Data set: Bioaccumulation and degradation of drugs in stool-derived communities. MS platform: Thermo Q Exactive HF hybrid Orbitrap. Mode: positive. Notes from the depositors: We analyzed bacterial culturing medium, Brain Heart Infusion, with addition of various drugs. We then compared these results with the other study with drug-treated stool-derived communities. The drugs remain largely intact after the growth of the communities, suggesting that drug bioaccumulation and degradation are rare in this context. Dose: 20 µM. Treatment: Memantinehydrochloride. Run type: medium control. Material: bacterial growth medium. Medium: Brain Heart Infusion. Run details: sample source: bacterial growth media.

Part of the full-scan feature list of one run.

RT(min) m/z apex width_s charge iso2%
0.78 113.964 2.0e6 20 - -
0.78 180.102 1.2e6 4 - -
0.78 200.996 1.0e6 14 - -
0.78 141.074 8.3e5 8 - -
0.78 358.057 7.9e5 5 - -
0.78 70.066 7.7e5 8 - -
0.78 194.104 7.1e5 5 - -
0.78 269.113 5.4e5 4 - -
0.78 284.197 4.7e5 7 - -
0.78 109.023 4.7e5 9 - -
0.78 335.033 4.7e5 8 - -
0.78 455.287 4.4e5 5 - -
0.78 227.995 4.1e5 2 - -
0.78 473.117 3.7e5 3 - -
0.78 376.059 3.6e5 5 - -
0.78 257.150 2.0e6 6 1 -
0.78 159.969 1.9e6 16 - -
0.78 97.969 1.1e6 14 - -
0.78 235.108 6.8e5 6 - -
0.78 283.165 4.7e5 6 - -
0.78 112.076 3.7e5 6 - -
0.79 197.092 1.7e6 3 - -
0.79 321.069 1.2e6 4 - -
0.79 280.043 9.8e5 3 - -
0.79 234.134 8.8e5 3 - -
0.79 255.134 8.1e5 7 - -
0.79 246.134 5.5e5 6 - -
0.79 236.053 3.7e5 5 - -
0.79 319.140 3.5e5 3 - -
0.80 185.097 4.3e6 4 1 -
0.80 138.995 3.0e6 15 - -
0.80 110.065 2.1e6 4 1 -
0.80 168.113 1.7e6 4 - -
0.80 441.271 1.1e6 7 1 -
0.80 211.126 1.0e6 6 - -
0.80 336.190 8.9e5 5 - -
0.80 238.107 8.4e5 7 - -
0.80 425.973 8.3e5 5 - -
0.80 210.113 8.2e5 6 - -
0.80 181.988 6.3e5 14 - -
0.80 95.061 6.2e5 11 - -
0.80 434.195 3.5e5 5 - -
0.80 437.117 1.6e6 3 1 -
0.80 245.150 1.5e6 7 1 -
0.80 423.104 1.1e6 4 1 -
0.80 493.266 9.2e5 5 1 -
0.80 89.507 6.1e5 14 - -
0.80 279.134 5.9e5 10 - -
0.80 396.213 5.5e5 5 - -
0.80 110.522 5.1e5 7 - -
0.80 327.155 4.9e5 7 - -
0.80 366.200 4.6e5 4 - -
0.80 171.113 4.4e5 8 - -
0.80 268.129 4.1e5 5 - -
0.80 478.143 3.9e5 2 - -
0.81 60.045 3.3e6 34 - -
0.81 98.512 3.3e6 25 - -
0.81 271.165 1.4e6 7 1 -
0.81 267.133 4.5e5 9 - -
0.82 344.218 2.7e6 8 - -
0.82 79.009 1.3e6 4 - -
0.82 129.066 8.2e5 4 - -
0.82 187.108 6.3e5 4 - -
0.82 464.128 4.1e5 2 - -
0.82 249.006 3.9e5 3 - -
0.82 307.979 3.3e5 7 - -
0.82 113.035 8.8e5 4 - -
0.82 153.102 4.7e5 7 - -
0.82 252.134 3.6e5 7 - -
0.83 86.097 3.3e6 3 - -
0.83 266.165 1.4e6 6 - -
0.83 340.059 8.6e5 5 - -
0.83 143.082 7.3e5 5 - -
0.83 192.077 6.3e5 5 - -
0.84 299.033 1.7e6 5 1 -
0.84 172.097 1.5e6 9 - -
0.84 326.043 1.3e6 4 - -
0.84 280.038 7.1e5 3 - -
0.84 294.054 5.3e5 4 - -
0.84 337.140 5.2e5 5 - -
0.84 139.963 4.8e5 14 - -
0.84 252.084 4.4e5 4 - -
0.84 152.143 3.5e5 6 - -
0.85 88.112 3.9e6 14 - -
0.85 197.111 2.6e6 6 - -
0.85 115.087 2.0e6 5 - -
0.85 116.144 1.5e6 17 - -
0.85 192.069 1.2e6 6 - -
0.85 480.154 1.2e6 3 1 -
0.85 130.159 6.6e5 9 - -
0.85 288.192 4.1e5 7 - -
0.85 478.247 3.4e5 3 - -
0.85 285.017 1.4e6 4 - -
0.85 328.059 1.2e6 7 1 -
0.85 466.140 1.2e6 5 1 -
0.85 266.090 7.7e5 4 - -
0.85 255.170 6.4e5 5 - -
0.85 179.079 5.1e5 4 - -
0.85 305.113 5.0e5 7 - -
0.85 285.145 4.7e5 10 - -
0.85 239.103 4.3e5 5 - -
0.86 323.080 1.7e6 7 1 11
0.86 180.990 1.6e6 15 - -
0.86 252.150 1.4e6 6 1 55
0.86 509.181 1.2e6 4 1 -
0.86 398.022 1.1e6 6 - -
0.86 74.525 6.7e5 6 - -
0.86 284.101 6.0e5 6 - -
0.86 369.086 5.1e5 6 - -
0.86 345.222 4.9e5 6 - -
0.86 579.143 4.0e5 3 - -
0.86 360.019 3.9e5 5 - -
0.86 467.287 3.6e5 10 - -
0.87 99.056 3.6e6 5 - -
0.87 268.166 1.4e6 7 1 -
0.87 245.096 1.2e6 2 - -
0.87 477.244 1.1e6 4 - -
0.87 74.523 1.0e6 6 - -
0.87 455.261 9.9e5 4 1 -
0.87 141.102 9.4e5 5 - -
0.87 481.138 6.5e5 4 - -
0.87 113.108 6.5e5 5 - -
0.87 171.076 4.5e5 6 - -
0.87 152.126 3.1e6 7 - -
0.87 209.129 6.7e5 6 - -
0.88 114.055 3.1e6 3 - -
0.88 170.081 2.0e6 7 - -
0.88 61.040 1.5e6 10 - -
0.88 214.127 7.5e5 8 - -
0.88 274.119 6.0e5 6 - -
0.89 257.165 1.4e6 7 1 -
0.89 524.180 1.1e6 5 - -
0.89 233.103 8.1e5 5 - -
0.89 470.261 1.6e6 4 1 -
0.89 127.050 7.1e5 5 - -
0.89 539.239 6.5e5 3 - -
0.90 243.149 3.6e6 8 - -
0.90 177.139 9.6e5 9 - -
0.90 151.061 8.0e5 4 - -
0.90 125.108 6.0e5 8 - -
0.90 491.259 5.3e5 6 - -
0.90 228.196 4.1e5 32 - -
0.90 179.045 3.7e5 4 - -
0.91 110.020 3.9e6 3 - -
0.91 183.095 3.2e6 5 - -
0.91 74.097 2.6e6 3 - -
0.91 131.082 1.9e6 6 - -
0.91 539.180 6.6e5 4 - -
0.91 469.278 6.2e5 4 - -
0.91 154.159 5.6e5 9 - -
0.91 375.067 3.6e5 5 - -
0.91 485.260 3.6e5 3 - -
0.91 114.055 3.8e6 3 1 -
0.91 338.080 2.9e6 5 1 5
0.91 379.106 8.8e5 4 - -
0.91 266.052 4.7e5 4 - -
0.91 178.061 3.4e5 4 - -
0.92 86.097 3.4e6 4 - -
0.92 201.991 1.1e6 4 - -
0.92 105.070 8.0e5 8 - -
0.92 245.092 6.9e5 4 - -
0.92 283.109 6.6e5 12 - -
0.92 538.196 6.5e5 4 1 -
0.92 153.063 3.8e5 3 - -
0.92 209.118 3.4e5 5 - -
0.93 282.120 2.1e6 5 1 -
0.93 210.114 1.6e6 4 - -
0.93 342.075 8.1e5 4 - -
0.93 215.070 8.0e5 5 - -
0.93 199.087 7.0e5 4 - -
0.93 139.123 6.8e5 10 - -
0.93 193.088 5.2e5 4 - -
0.93 196.108 3.7e5 8 - -
0.93 313.176 3.4e5 7 - -
0.94 261.127 4.7e6 9 1 25
0.94 204.087 4.0e6 7 1 -
0.94 294.118 3.6e6 6 1 -
0.94 238.134 2.1e6 6 - -
0.94 209.165 1.9e6 11 1 -
0.94 238.119 1.1e6 5 - -
0.94 249.135 1.0e6 7 - -
0.94 328.177 8.9e5 3 - -
0.94 163.087 8.5e5 9 - -
0.94 384.347 7.1e5 3 - -
0.94 168.066 6.7e5 5 - -
0.94 223.181 6.4e5 8 - -
0.94 487.259 6.1e5 5 - -
0.94 144.081 5.5e5 8 - -
0.94 337.096 5.1e5 6 - -
0.94 469.227 3.9e5 2 - -
0.94 389.101 3.8e5 3 - -
0.94 216.077 3.7e5 7 - -
0.94 205.097 3.7e5 9 - -
0.94 523.197 3.7e5 5 - -
0.94 155.118 3.5e5 17 - -
0.94 331.915 3.4e5 2 - -
0.94 110.020 3.3e6 5 - -
0.94 118.065 1.7e6 31 - -
0.94 192.088 8.9e5 5 - -
0.94 223.144 5.7e5 6 - -
